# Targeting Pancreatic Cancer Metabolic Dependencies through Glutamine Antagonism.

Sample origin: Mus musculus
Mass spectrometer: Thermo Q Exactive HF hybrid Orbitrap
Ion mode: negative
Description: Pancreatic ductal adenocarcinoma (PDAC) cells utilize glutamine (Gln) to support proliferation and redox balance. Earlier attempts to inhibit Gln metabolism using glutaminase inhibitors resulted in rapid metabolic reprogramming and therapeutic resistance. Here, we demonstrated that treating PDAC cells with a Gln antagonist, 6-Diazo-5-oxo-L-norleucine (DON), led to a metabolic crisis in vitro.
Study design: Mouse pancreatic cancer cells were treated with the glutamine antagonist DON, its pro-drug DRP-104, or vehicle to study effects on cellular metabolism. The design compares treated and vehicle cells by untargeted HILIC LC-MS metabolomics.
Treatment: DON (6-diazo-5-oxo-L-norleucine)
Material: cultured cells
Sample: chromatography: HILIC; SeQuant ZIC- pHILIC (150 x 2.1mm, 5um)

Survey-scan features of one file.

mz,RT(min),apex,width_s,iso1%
77.9964,16.25,3.1e4,9,-
304.0598,16.29,3.8e4,17,-
85.0282,16.33,4.8e4,49,-
77.9953,16.33,3.0e4,5,-
154.9641,16.33,2.6e4,16,-
117.0180,16.36,8.0e4,8,-
82.9529,16.36,5.0e4,496,-
91.0048,16.36,4.1e4,44,-
169.0974,16.36,3.7e4,34,-
121.8635,16.36,3.3e4,5,-
94.9623,16.38,8.6e4,12,-
80.9639,16.38,7.8e4,10,-
134.8642,16.38,6.3e4,33,-
169.0972,16.38,3.6e4,42,-
77.9973,16.38,2.6e4,9,-
203.8335,16.40,1.3e5,234,-
132.8666,16.40,1.1e5,60,-
121.8873,16.40,3.9e4,12,-
419.0871,16.44,5.7e4,40,26
307.0790,16.44,4.4e4,106,-
173.9561,16.44,3.3e4,17,-
121.9096,16.47,3.1e4,11,-
78.0193,16.47,2.9e4,12,-
94.9961,16.49,9.8e4,9,-
126.9037,16.49,9.6e4,19,-
87.0075,16.49,6.9e4,33,-
134.8642,16.49,6.5e4,20,-
128.0349,16.49,3.2e4,34,-
286.0123,16.51,2.9e4,222,-
77.9967,16.51,2.8e4,8,-
191.0653,16.53,7.7e4,32,-
173.9568,16.53,4.3e4,32,-
127.9831,16.53,3.3e4,54,-
390.1143,16.58,9.2e4,15,-
80.9639,16.58,8.3e4,16,-
121.8872,16.58,3.8e4,16,-
121.9104,16.58,2.9e4,8,-
94.9629,16.60,9.6e4,16,-
94.9964,16.62,9.4e4,16,-
91.0368,16.62,4.4e4,19,-
158.9431,16.64,5.7e4,15,-
96.9855,16.64,4.3e4,15,-
386.1687,16.64,3.3e4,12,-
205.8315,16.67,1.4e5,280,-
121.8630,16.67,2.8e4,8,-
196.8660,16.69,1.1e5,298,-
265.1471,16.69,5.4e4,113,14
207.8293,16.69,3.6e4,66,-
121.9083,16.69,3.2e4,12,-
191.0680,16.71,7.0e4,23,-
121.8651,16.71,3.3e4,28,-
77.9960,16.71,3.2e4,13,-
190.9702,16.73,9.6e4,9,-
80.9640,16.73,8.4e4,13,-
121.8873,16.73,4.1e4,7,-
78.0187,16.73,3.2e4,8,-
385.8934,16.73,2.8e4,16,-
164.9584,16.73,2.8e4,23,-
376.0987,16.76,1.7e5,20,-
174.9368,16.76,3.5e4,13,-
175.9456,16.78,2.7e4,24,-
360.9698,16.80,3.6e4,56,-
78.0190,16.80,3.1e4,9,-
121.8658,16.80,3.0e4,29,-
601.0067,16.82,9.1e4,17,18
622.9885,16.82,7.9e4,17,15
578.7729,16.82,3.4e4,13,95
94.9914,16.84,5.4e4,50,-
402.9933,16.84,3.8e4,19,-
325.1833,16.87,8.2e4,106,-
96.9509,16.87,4.1e4,24,-
121.8881,16.87,3.6e4,12,-
207.8298,16.87,3.2e4,8,-
299.9998,16.87,2.8e4,19,-
164.9585,16.91,3.6e4,45,-
121.9095,16.91,2.7e4,10,-
204.0328,16.93,1.5e5,15,9
248.0226,16.93,1.2e5,16,-
116.9817,16.93,5.8e4,27,-
134.8643,16.93,4.7e4,21,-
179.0552,16.93,4.1e4,49,-
121.8648,16.93,2.8e4,13,-
77.9964,16.93,2.7e4,12,-
126.0547,16.93,2.7e4,16,-
158.9431,17.00,5.2e4,16,-
121.8886,17.00,3.4e4,15,-
94.9631,17.02,8.8e4,11,-
94.9966,17.02,8.0e4,9,-
96.9515,17.02,3.5e4,9,-
132.8666,17.06,8.5e4,38,-
170.0194,17.06,2.8e4,20,-
94.9959,17.09,1.0e5,28,-
121.9110,17.09,2.7e4,12,-
133.0130,17.11,6.0e4,64,-
94.9914,17.11,5.1e4,12,-
121.8874,17.13,3.2e4,7,-
419.0873,17.15,5.0e4,35,-
174.9539,17.15,3.7e4,15,-
169.0973,17.18,4.1e4,31,-
179.0552,17.18,3.7e4,24,-
96.9855,17.18,3.6e4,11,-
172.9976,17.18,3.4e4,19,-
194.9390,17.18,2.9e4,37,-
94.9632,17.20,7.2e4,8,-
190.9728,17.20,4.5e4,8,-
169.0975,17.20,4.3e4,31,-
208.9337,17.20,4.1e4,41,-
121.8888,17.20,3.1e4,5,-
127.9836,17.20,3.1e4,4,-
121.8671,17.20,2.7e4,16,-
121.8880,17.24,3.2e4,5,-
176.9353,17.24,3.0e4,11,-
94.9625,17.27,1.0e5,17,-
127.9825,17.27,4.3e4,17,-
91.0050,17.27,4.3e4,41,-
128.0348,17.27,4.2e4,56,-
172.9155,17.27,3.5e4,17,-
76.9565,17.27,2.7e4,27,-
78.9450,17.27,2.6e4,50,-
185.0810,17.31,2.7e4,68,-
80.9640,17.33,7.9e4,17,-
74.0236,17.33,3.2e4,107,-
236.9204,17.33,2.9e4,157,-
190.9719,17.35,5.0e4,9,-
170.0199,17.35,3.6e4,42,-
96.9514,17.35,3.2e4,30,-
169.0974,17.44,3.5e4,22,-
96.9857,17.44,3.3e4,36,-
329.0110,17.44,3.3e4,13,-
121.8893,17.44,3.0e4,7,-
194.9392,17.44,2.9e4,18,-
191.0672,17.46,5.3e4,17,-
91.0367,17.46,4.2e4,18,-
172.9984,17.46,3.3e4,18,-
94.9961,17.48,1.0e5,8,-
158.9431,17.53,7.5e4,52,-
80.9640,17.53,7.5e4,9,-
195.9052,17.55,5.8e4,14,-
121.8896,17.55,3.0e4,21,-
94.9965,17.59,1.0e5,25,-
117.9274,17.59,5.6e4,16,-
179.0552,17.61,3.5e4,14,-
122.9663,17.66,4.2e4,44,-
224.9149,17.68,7.2e4,143,-
191.0673,17.68,3.8e4,22,-
94.9914,17.70,6.4e4,29,-
80.9640,17.75,7.6e4,29,-
91.0363,17.75,3.8e4,11,-
91.0368,17.79,4.3e4,9,-
121.8923,17.79,2.8e4,5,-
143.9143,17.84,3.2e4,83,-
131.0814,17.86,1.8e5,19,3
89.0416,17.86,8.6e4,114,-
91.0054,17.86,4.3e4,38,-
313.9300,17.88,3.9e4,59,-
121.8893,17.88,2.7e4,13,-
94.9629,17.90,1.0e5,38,-
235.9525,17.94,3.1e4,45,-
94.9625,17.97,9.2e4,7,-
94.9958,17.97,7.0e4,7,-
91.0049,17.97,3.8e4,13,-
116.9040,17.97,2.9e4,17,-
94.9915,17.99,5.8e4,7,-
165.0185,18.01,1.2e5,241,7
158.9431,18.01,6.0e4,82,-
209.0082,18.01,5.4e4,13,10
121.0282,18.03,5.0e4,425,-
96.9857,18.08,2.6e4,19,-
121.8911,18.10,2.7e4,11,-
94.9628,18.15,1.0e5,16,-
94.9963,18.21,1.0e5,23,-
94.9913,18.21,6.8e4,12,-
169.0973,18.26,4.5e4,75,-
99.9244,18.30,3.7e4,80,-
80.9640,18.33,7.1e4,42,-
93.0176,18.33,3.6e4,19,-
77.9684,18.33,3.2e4,95,-
192.9103,18.33,2.8e4,94,-
117.9274,18.35,1.1e5,59,-
94.9629,18.35,1.1e5,14,-
172.9161,18.35,4.9e4,11,-
166.0147,18.35,2.7e4,21,-
272.8824,18.37,7.2e4,118,-
121.8918,18.37,3.2e4,13,-
143.9149,18.37,2.8e4,12,-
194.8557,18.37,2.6e4,34,-
155.9454,18.40,3.1e4,37,-
264.9075,18.40,2.9e4,126,-
94.9958,18.42,1.1e5,17,-
192.0221,18.42,2.7e4,27,-
91.0362,18.44,4.2e4,18,-
116.9496,18.44,3.6e4,16,-
188.9388,18.44,3.0e4,9,-
91.0053,18.49,4.4e4,34,-
121.8916,18.49,3.2e4,12,-
126.9038,18.51,1.6e5,343,-
94.9626,18.51,1.1e5,11,-
122.9663,18.51,5.4e4,71,-
94.9913,18.53,7.6e4,27,-
77.9684,18.55,3.8e4,13,-
121.8935,18.55,3.0e4,8,-
128.0358,18.58,3.1e4,18,-
195.9050,18.60,1.3e5,93,-
172.9990,18.60,5.3e4,13,-
172.9165,18.60,5.0e4,12,-
91.0054,18.60,4.3e4,7,-
323.1450,18.62,6.1e4,24,11
170.0200,18.62,4.0e4,38,-
94.9627,18.69,1.1e5,9,-
172.9155,18.69,5.3e4,16,-
127.9825,18.69,5.1e4,22,-
170.0198,18.69,4.6e4,7,-
91.0050,18.69,4.4e4,16,-
166.0146,18.69,2.9e4,22,-
76.9566,18.69,2.8e4,35,-
118.9502,18.76,3.4e4,8,-
121.8918,18.78,2.9e4,13,-
179.0555,18.80,3.5e4,15,-
170.0199,18.82,5.4e4,56,-
94.9960,18.85,1.2e5,18,-
172.9977,18.85,5.6e4,16,-
128.0348,18.85,4.7e4,122,-
91.0364,18.85,4.3e4,16,-
76.9809,18.85,3.0e4,22,-
116.9498,18.85,3.0e4,19,-
166.0916,18.85,2.8e4,16,-
121.8921,18.85,2.7e4,11,-
154.9808,18.85,2.7e4,15,-
118.9502,18.87,2.9e4,80,-
121.8935,18.89,2.9e4,5,-
172.9167,18.91,5.3e4,16,-
94.9913,18.94,7.8e4,24,-
292.8905,18.94,4.3e4,73,-
133.0131,18.94,2.9e4,57,-
94.9626,18.96,1.1e5,5,-
116.9049,18.96,3.2e4,15,-
155.9458,18.98,5.1e4,74,-
129.0120,19.00,3.3e4,62,18
179.0552,19.03,4.5e4,161,-
93.0175,19.03,3.3e4,10,-
135.0293,19.03,2.7e4,39,-
116.9505,19.05,3.8e4,22,-
121.8930,19.05,3.1e4,11,-
94.9962,19.07,1.2e5,18,-
121.8923,19.10,2.8e4,14,-
94.9913,19.14,8.2e4,5,-
93.0176,19.16,3.1e4,21,-
94.9628,19.18,1.2e5,15,-
172.9156,19.18,5.9e4,19,-
77.9684,19.18,4.0e4,44,-
76.9567,19.18,3.1e4,29,-
154.9112,19.18,2.9e4,19,-
121.8899,19.21,3.1e4,4,-
156.9428,19.23,3.1e4,70,-
237.1236,19.25,6.5e4,459,-
327.0764,19.27,5.0e4,21,-
313.1848,19.27,3.5e4,20,18
94.9626,19.30,1.2e5,13,-
169.0973,19.30,5.7e4,62,-
91.0052,19.30,4.4e4,23,-
265.0562,19.30,3.2e4,20,-
166.0148,19.30,2.7e4,29,-
321.1989,19.32,5.4e4,21,-
94.9913,19.34,8.3e4,17,8
319.0624,19.34,7.2e4,24,9
185.0896,19.34,3.6e4,24,-
116.9497,19.34,2.9e4,33,-
145.1283,19.34,2.7e4,16,-
94.9962,19.36,1.2e5,39,-
121.8920,19.36,2.8e4,17,-
166.0143,19.45,2.7e4,13,-
94.9913,19.49,8.5e4,7,-
206.0459,19.49,3.8e4,137,-
167.0570,19.49,2.7e4,29,-
135.0287,19.51,2.6e4,33,-
91.0054,19.56,4.4e4,32,-
93.0176,19.58,3.6e4,25,-
94.9957,19.60,1.1e5,12,-
158.9431,19.60,4.9e4,32,-
114.9321,19.60,2.6e4,10,-
94.9914,19.63,9.7e4,20,-
172.9165,19.65,5.9e4,32,-
172.9991,19.65,5.2e4,31,-
94.9630,19.72,1.1e5,17,-
158.9432,19.74,6.0e4,25,-
170.0199,19.74,4.2e4,22,-
139.0059,19.76,1.1e5,8,-
76.9809,19.78,3.0e4,20,-
172.9976,19.85,5.8e4,16,-
91.0364,19.85,4.5e4,12,-
121.8923,19.85,2.7e4,19,-
77.9684,19.87,4.2e4,36,-
172.9153,19.89,5.8e4,12,-
91.0050,19.89,4.4e4,15,-
93.0176,19.89,3.2e4,9,-
139.0059,19.92,1.2e5,12,-
91.0368,19.96,4.8e4,20,-
166.0926,19.96,2.7e4,19,-
80.9640,20.01,7.6e4,158,-
170.0199,20.01,5.6e4,21,-
127.9831,20.01,5.0e4,32,-
91.0055,20.01,4.6e4,8,-
76.9569,20.01,3.0e4,8,-
166.0152,20.01,3.0e4,43,-
154.9120,20.01,2.8e4,8,-
154.9810,20.05,3.1e4,27,-
76.9810,20.05,3.1e4,24,-
139.0058,20.07,1.2e5,7,-
158.9434,20.10,4.0e4,6,-
93.0176,20.12,3.8e4,16,-
77.9684,20.12,3.2e4,13,-
94.9963,20.14,1.3e5,19,-
172.9985,20.14,6.6e4,19,-
155.9458,20.14,5.6e4,67,-
174.1067,20.18,2.8e4,26,-
157.1227,20.18,2.8e4,102,-
94.9958,20.21,8.2e4,11,-
172.9162,20.21,6.8e4,11,-
170.0199,20.21,5.1e4,38,-
156.9429,20.21,3.6e4,113,-
178.0586,20.21,3.5e4,8,-
121.8898,20.21,3.0e4,9,-
94.9627,20.23,1.3e5,33,-
139.0057,20.23,9.7e4,20,-
127.9826,20.23,5.5e4,21,-
183.0666,20.23,3.5e4,14,-
154.9111,20.23,3.2e4,21,-
76.9566,20.23,3.2e4,21,-
235.0778,20.25,4.0e4,26,-
111.0076,20.25,3.9e4,22,-
121.8926,20.25,3.2e4,19,-
182.1085,20.25,2.9e4,28,-
125.8986,20.27,1.5e5,31,-
205.0938,20.27,1.4e5,25,-
187.0699,20.27,4.3e4,26,-
178.0589,20.27,3.7e4,21,-
183.1561,20.27,3.6e4,12,-
195.0855,20.29,9.3e4,22,-
245.0862,20.29,5.3e4,30,-
93.0176,20.29,3.7e4,12,-
94.9914,20.32,1.1e5,32,-
94.9631,20.32,1.0e5,10,-
155.9461,20.32,4.1e4,6,-
77.9684,20.32,3.7e4,15,-
187.0706,20.32,3.5e4,12,-
311.0580,20.32,2.9e4,30,-
158.9429,20.32,2.7e4,13,-
121.8923,20.34,3.0e4,25,-
303.0706,20.36,2.7e4,29,-
169.0974,20.38,5.7e4,92,-
172.9989,20.38,5.7e4,12,-
91.0369,20.38,4.6e4,12,-
238.8909,20.40,9.6e4,20,-
121.8909,20.42,2.8e4,8,-
114.9350,20.44,1.8e5,21,-
89.0416,20.44,9.6e4,144,-
128.0357,20.47,3.6e4,18,-
94.9630,20.49,1.1e5,7,-
179.0553,20.49,3.7e4,34,-
94.9625,20.53,1.2e5,16,-
121.8889,20.53,2.9e4,12,-
239.1391,20.53,2.8e4,459,-
93.0176,20.53,2.7e4,7,-
94.9961,20.58,1.1e5,12,-
166.0916,20.58,2.7e4,25,-
172.9977,20.60,5.4e4,13,-
91.0364,20.60,4.6e4,20,-
76.9812,20.60,2.9e4,16,-
167.0569,20.62,2.9e4,26,-
132.8668,20.62,2.7e4,9,-
114.9350,20.64,1.7e5,16,-
94.9914,20.64,1.3e5,17,-
172.9152,20.66,5.5e4,43,-
117.9273,20.66,2.6e4,155,-
179.0553,20.69,3.3e4,11,-
146.9645,20.69,2.9e4,31,-
91.0050,20.71,4.4e4,26,-
166.0142,20.71,2.9e4,22,-
125.8987,20.80,1.5e5,16,-
93.0176,20.80,3.4e4,14,-
94.9962,20.82,1.1e5,9,-
172.9987,20.82,5.5e4,16,-
166.0926,20.82,2.8e4,27,-
94.9914,20.86,1.3e5,16,4
94.9957,20.86,5.0e4,4,-
91.0051,20.86,4.6e4,16,-
121.8908,20.86,2.6e4,14,-
94.9627,20.89,1.2e5,4,-
94.9631,20.91,9.6e4,12,-
121.8897,20.93,2.7e4,22,-
94.9626,20.95,1.2e5,12,-
155.9461,20.98,4.8e4,42,-
166.0143,21.02,3.0e4,16,-
76.9566,21.02,3.0e4,18,-
172.9151,21.04,5.2e4,8,-
127.9823,21.04,4.2e4,8,-
125.8986,21.07,1.4e5,86,-
172.9977,21.07,6.1e4,8,-
91.0364,21.07,4.5e4,11,-
166.0915,21.07,3.1e4,11,-
